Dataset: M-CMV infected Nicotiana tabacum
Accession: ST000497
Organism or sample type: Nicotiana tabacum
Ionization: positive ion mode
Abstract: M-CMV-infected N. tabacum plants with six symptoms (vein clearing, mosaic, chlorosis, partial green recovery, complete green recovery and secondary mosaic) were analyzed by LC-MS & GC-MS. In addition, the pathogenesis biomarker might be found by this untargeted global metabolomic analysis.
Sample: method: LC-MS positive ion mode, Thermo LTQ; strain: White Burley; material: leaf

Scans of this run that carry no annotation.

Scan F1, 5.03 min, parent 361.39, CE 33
219.13; 100
220.24; 13
276.24; 4
315.26; 4
343.25; 74
344.39; 17

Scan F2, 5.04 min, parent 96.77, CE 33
95.90; 100
96.94; 36

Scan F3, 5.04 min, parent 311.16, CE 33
237.13; 31
255.16; 48
293.16; 100

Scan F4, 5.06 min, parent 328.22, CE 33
275.27; 30
293.12; 100

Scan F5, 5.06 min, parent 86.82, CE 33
85.88; 40
86.93; 100

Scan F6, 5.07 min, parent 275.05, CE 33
137.00; 10
145.17; 16
147.12; 16
159.03; 14
173.22; 17
183.14; 11
201.11; 14
217.19; 13
239.16; 32
257.14; 100

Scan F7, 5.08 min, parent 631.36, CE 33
381.25; 5
469.43; 100
470.44; 18

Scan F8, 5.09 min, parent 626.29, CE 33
239.14; 6
253.29; 3
341.13; 18
428.36; 16
429.04; 100
464.07; 5

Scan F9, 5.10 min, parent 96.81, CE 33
95.92; 100
97.03; 41

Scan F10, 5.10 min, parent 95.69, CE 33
94.89; 19
95.87; 100

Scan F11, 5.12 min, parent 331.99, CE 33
149.01; 15
314.96; 100

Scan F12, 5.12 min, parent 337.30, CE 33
149.09; 9
263.31; 11
277.27; 100
291.24; 14
292.63; 9
301.45; 22
305.23; 33
318.15; 28
319.28; 84
320.47; 10

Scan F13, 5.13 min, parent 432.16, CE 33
415.26; 100

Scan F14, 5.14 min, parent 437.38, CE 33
209.23; 4
303.15; 100
304.31; 15
407.48; 9
419.22; 18
420.40; 4

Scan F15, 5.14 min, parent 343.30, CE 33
189.15; 5
245.08; 4
325.36; 100
326.45; 20

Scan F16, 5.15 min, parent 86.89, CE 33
85.97; 17
86.88; 100

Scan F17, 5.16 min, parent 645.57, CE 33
483.43; 100
484.45; 20

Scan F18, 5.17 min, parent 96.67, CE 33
95.90; 100
97.01; 34

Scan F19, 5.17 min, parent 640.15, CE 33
253.18; 8
340.37; 3
341.06; 10
354.89; 9
442.19; 14
442.95; 100
478.23; 4

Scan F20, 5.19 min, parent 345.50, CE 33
247.21; 16
271.22; 5
298.18; 4
299.25; 6
303.41; 9
309.46; 9
313.40; 7
326.59; 22
327.27; 100
328.23; 28

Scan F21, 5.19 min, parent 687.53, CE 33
381.35; 5
395.26; 3
483.44; 100
484.45; 19

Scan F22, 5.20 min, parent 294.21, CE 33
221.14; 100
275.21; 5
276.44; 24
277.06; 89

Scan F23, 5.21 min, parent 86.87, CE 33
85.97; 11
86.93; 100

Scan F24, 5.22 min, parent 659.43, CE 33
395.32; 6
497.40; 100
498.37; 22

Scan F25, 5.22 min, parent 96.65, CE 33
95.89; 100
96.95; 28

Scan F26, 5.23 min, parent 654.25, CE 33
253.22; 9
355.01; 16
457.05; 100
492.32; 5

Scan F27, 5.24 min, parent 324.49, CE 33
99.96; 28
221.23; 11
262.36; 7
280.47; 8
286.37; 8
287.43; 19
288.32; 21
305.39; 34
306.36; 100
307.46; 15

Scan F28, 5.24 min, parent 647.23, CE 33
323.35; 69
324.47; 100

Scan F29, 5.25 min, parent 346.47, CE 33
226.84; 46
289.41; 52
291.57; 66
296.98; 38
303.11; 36
314.27; 59
327.28; 82
328.54; 100
329.28; 88
346.58; 45

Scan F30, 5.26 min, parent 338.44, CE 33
149.19; 5
226.20; 6
240.20; 6
254.39; 6
268.31; 6
282.49; 7
303.43; 65
304.42; 8
321.41; 100
322.39; 12

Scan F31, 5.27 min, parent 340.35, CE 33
227.30; 4
243.20; 6
261.23; 12
269.32; 7
287.26; 21
304.36; 51
305.46; 6
312.31; 4
322.25; 100
323.47; 12

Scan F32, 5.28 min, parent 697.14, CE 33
205.17; 77
252.97; 15
354.84; 36
457.09; 100
492.05; 33
597.62; 13
628.43; 13
629.40; 18
661.06; 24
665.79; 18

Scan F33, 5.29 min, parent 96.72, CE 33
95.93; 100
96.97; 29

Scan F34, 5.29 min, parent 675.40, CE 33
303.18; 4
321.31; 7
338.41; 100
511.58; 3
512.57; 14
513.51; 4
656.97; 3

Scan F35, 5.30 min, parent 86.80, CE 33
86.02; 7
86.90; 100

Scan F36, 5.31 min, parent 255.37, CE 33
130.00; 100
131.04; 7
155.99; 12

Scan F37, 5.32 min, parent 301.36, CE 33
171.01; 10
189.02; 4
245.17; 100
246.26; 9
255.17; 31
256.29; 9
283.32; 10

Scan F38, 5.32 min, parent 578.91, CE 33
301.15; 100

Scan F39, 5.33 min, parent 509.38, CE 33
184.98; 19
203.04; 100
259.25; 82
260.38; 9
347.34; 86
348.29; 20
401.51; 6
441.99; 5
453.29; 13
491.20; 8

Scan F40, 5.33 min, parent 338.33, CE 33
149.08; 5
163.14; 5
212.21; 6
226.22; 6
240.26; 7
254.29; 6
268.41; 7
282.47; 6
303.52; 70
321.35; 100

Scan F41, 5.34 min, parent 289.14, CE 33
105.95; 5
161.17; 4
201.10; 3
215.25; 9
220.94; 4
231.20; 5
245.25; 5
270.43; 10
271.17; 100

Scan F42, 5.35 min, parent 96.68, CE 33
95.87; 100
96.93; 24

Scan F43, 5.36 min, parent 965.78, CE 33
519.43; 7
525.49; 4
681.59; 100
682.60; 30
687.61; 41
688.58; 11
803.77; 9
804.76; 5

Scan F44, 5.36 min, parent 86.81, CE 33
86.90; 100

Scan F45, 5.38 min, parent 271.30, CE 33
147.10; 37
159.14; 26
161.09; 37
173.09; 34
175.11; 27
187.25; 48
189.20; 30
201.20; 71
215.17; 100
229.20; 49

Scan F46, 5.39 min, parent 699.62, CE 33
365.22; 6
421.37; 3
537.51; 100
538.49; 27

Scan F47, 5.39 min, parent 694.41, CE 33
243.30; 9
261.24; 11
335.42; 16
352.81; 14
353.43; 59
497.44; 100
514.35; 9
515.18; 26
659.48; 42
677.06; 8

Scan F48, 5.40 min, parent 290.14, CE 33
133.02; 5
135.06; 5
161.03; 5
201.20; 4
215.25; 6
231.18; 27
245.27; 9
271.25; 100
272.22; 15
273.15; 7

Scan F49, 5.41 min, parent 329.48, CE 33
311.21; 100
312.31; 25

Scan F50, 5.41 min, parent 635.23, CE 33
329.30; 100
598.57; 3
616.67; 21
617.73; 6

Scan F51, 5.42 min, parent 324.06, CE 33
99.86; 20
221.33; 13
287.38; 23
288.43; 22
291.31; 40
304.73; 24
305.51; 60
306.39; 100
307.40; 25
308.35; 15

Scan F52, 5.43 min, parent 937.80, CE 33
497.59; 5
519.55; 7
659.62; 71
660.63; 19
681.51; 100
682.54; 29
775.77; 10
776.86; 3

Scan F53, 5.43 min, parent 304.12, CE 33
199.15; 18
286.87; 100

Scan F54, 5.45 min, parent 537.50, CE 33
185.02; 36
203.04; 100
259.26; 87
281.23; 45
375.33; 78
481.38; 17
503.10; 14
504.12; 13
519.16; 73
520.01; 17

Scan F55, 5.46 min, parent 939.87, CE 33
497.52; 3
519.53; 5
659.72; 55
660.64; 25
661.63; 5
681.60; 100
682.60; 50
683.64; 11
775.66; 7
776.70; 7

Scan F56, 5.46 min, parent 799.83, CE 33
519.44; 94
520.59; 29
521.45; 100
522.47; 26

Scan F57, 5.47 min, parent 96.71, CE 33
96.00; 100
96.91; 24

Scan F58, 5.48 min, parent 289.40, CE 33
133.04; 6
135.11; 5
161.18; 5
165.13; 4
201.18; 5
215.16; 8
231.21; 22
233.24; 4
245.25; 9
271.31; 100

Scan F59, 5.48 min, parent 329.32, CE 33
187.22; 5
265.04; 4
274.24; 3
282.30; 7
294.15; 4
310.27; 5
311.35; 100
312.36; 11

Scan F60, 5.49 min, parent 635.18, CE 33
329.33; 100

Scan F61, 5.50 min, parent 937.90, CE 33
497.59; 4
519.46; 6
659.53; 48
660.68; 13
681.58; 100
682.61; 27
775.79; 9
776.76; 4

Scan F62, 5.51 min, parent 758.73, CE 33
281.02; 94
299.07; 64
476.66; 51
478.54; 100
491.55; 81
502.52; 100
503.28; 68
509.64; 50
565.59; 95
722.66; 98

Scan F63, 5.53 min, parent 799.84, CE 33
519.54; 100
520.51; 25
521.48; 91
522.53; 18

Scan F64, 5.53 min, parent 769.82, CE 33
491.33; 100
492.35; 24
519.48; 42
520.52; 10

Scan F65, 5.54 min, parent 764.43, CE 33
335.50; 5
493.57; 4
567.56; 13
585.70; 100
729.56; 5
733.78; 3

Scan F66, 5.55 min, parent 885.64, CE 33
547.45; 51
548.47; 13
575.37; 3
579.39; 4
607.41; 100
608.47; 22
857.75; 17
858.77; 7

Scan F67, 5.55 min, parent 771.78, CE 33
491.33; 85
492.42; 100
493.37; 19
519.43; 32
520.48; 44
521.53; 8

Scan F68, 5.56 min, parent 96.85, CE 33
95.92; 100
96.95; 23

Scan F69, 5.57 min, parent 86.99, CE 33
85.93; 4
86.89; 100

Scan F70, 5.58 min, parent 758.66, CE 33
281.12; 100
282.13; 19
298.87; 24
325.27; 19
341.11; 29
429.13; 20
481.46; 31
502.61; 17
503.24; 42
519.48; 25

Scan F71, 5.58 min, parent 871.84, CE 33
533.47; 53
534.54; 16
592.65; 20
593.51; 100
594.51; 31

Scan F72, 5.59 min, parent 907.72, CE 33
553.40; 100
554.44; 28
628.61; 4
629.41; 16
630.40; 4

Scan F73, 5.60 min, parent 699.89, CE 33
269.27; 4
339.45; 7
357.45; 52
375.26; 10
385.17; 4
429.42; 100
518.52; 4
667.44; 5
681.31; 36
682.39; 4

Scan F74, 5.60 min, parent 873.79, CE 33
533.38; 47
534.44; 19
535.40; 4
592.71; 18
593.57; 100
594.53; 41
595.49; 8

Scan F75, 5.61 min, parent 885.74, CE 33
547.48; 51
548.51; 15
575.39; 3
579.50; 5
607.40; 100
608.44; 28
857.82; 15
858.95; 7

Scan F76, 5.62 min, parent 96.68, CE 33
95.90; 100
97.04; 14

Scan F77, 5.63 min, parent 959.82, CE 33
519.53; 7
681.46; 100
682.55; 27
797.77; 6

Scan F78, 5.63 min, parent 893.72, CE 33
539.36; 100
540.40; 28
615.38; 8

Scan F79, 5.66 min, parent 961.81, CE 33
519.59; 5
681.60; 100
682.60; 35
683.62; 8
797.69; 4

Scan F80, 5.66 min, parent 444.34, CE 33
261.19; 3
415.34; 3
416.33; 9
417.33; 8
427.20; 100
428.35; 4
429.34; 7
430.48; 14

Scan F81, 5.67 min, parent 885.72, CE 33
547.37; 50
548.50; 15
579.41; 4
606.77; 7
607.43; 100
608.48; 21
857.77; 17
858.80; 8

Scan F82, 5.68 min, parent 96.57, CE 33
95.80; 100
96.90; 19

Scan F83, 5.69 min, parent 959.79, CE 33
519.43; 7
681.55; 100
682.61; 28
797.74; 6

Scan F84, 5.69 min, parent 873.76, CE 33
533.41; 44
534.43; 18
535.46; 4
592.50; 16
593.44; 100
594.44; 38
595.42; 7

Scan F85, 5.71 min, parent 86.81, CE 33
86.15; 12
86.87; 100

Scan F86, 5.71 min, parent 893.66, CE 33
539.53; 100
540.50; 28
615.39; 8

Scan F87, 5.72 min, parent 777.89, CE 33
495.42; 100
496.52; 22
497.54; 54
498.54; 11
521.47; 59
522.46; 16
523.45; 37
524.49; 10
719.53; 4

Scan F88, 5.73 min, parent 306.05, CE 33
123.02; 4
179.05; 6
205.22; 7
215.12; 18
231.35; 5
233.11; 24
261.18; 3
271.27; 42
287.76; 12
289.32; 100

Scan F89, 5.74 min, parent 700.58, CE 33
269.17; 7
357.33; 61
358.33; 6
375.29; 8
429.37; 100
430.33; 20
680.95; 5
681.59; 21
682.53; 11
683.49; 12

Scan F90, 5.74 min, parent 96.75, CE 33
95.84; 100
97.00; 17

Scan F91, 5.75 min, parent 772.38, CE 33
313.28; 100
337.38; 55
493.53; 40
494.56; 9
519.49; 46
520.38; 10
575.72; 63
593.37; 45
613.63; 9
737.58; 10

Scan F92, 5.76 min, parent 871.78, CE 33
533.39; 55
534.48; 17
592.64; 23
593.49; 100
594.46; 29

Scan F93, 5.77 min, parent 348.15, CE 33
331.20; 100

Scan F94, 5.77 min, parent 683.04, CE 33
347.30; 29
369.33; 30
412.75; 58
413.42; 33
649.69; 28
651.68; 31
663.80; 54
664.83; 100
665.71; 83
667.63; 48

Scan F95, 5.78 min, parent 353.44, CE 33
131.05; 24
185.26; 17
270.28; 20
280.25; 70
294.39; 19
320.94; 51
324.06; 19
334.34; 77
335.29; 39
338.41; 100

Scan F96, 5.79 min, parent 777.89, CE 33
497.50; 52
498.67; 12
521.48; 100
522.50; 19

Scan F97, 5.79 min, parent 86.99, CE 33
68.96; 1
86.85; 100

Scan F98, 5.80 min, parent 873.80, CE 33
533.57; 41
534.52; 16
535.57; 4
592.58; 16
593.52; 100
594.49; 37
595.53; 8

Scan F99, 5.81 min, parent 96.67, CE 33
95.90; 100
97.01; 15

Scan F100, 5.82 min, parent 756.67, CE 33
455.58; 100
483.52; 34
496.62; 23
500.49; 40
551.56; 16
719.78; 17
720.86; 17
721.70; 18
737.72; 32
739.16; 30
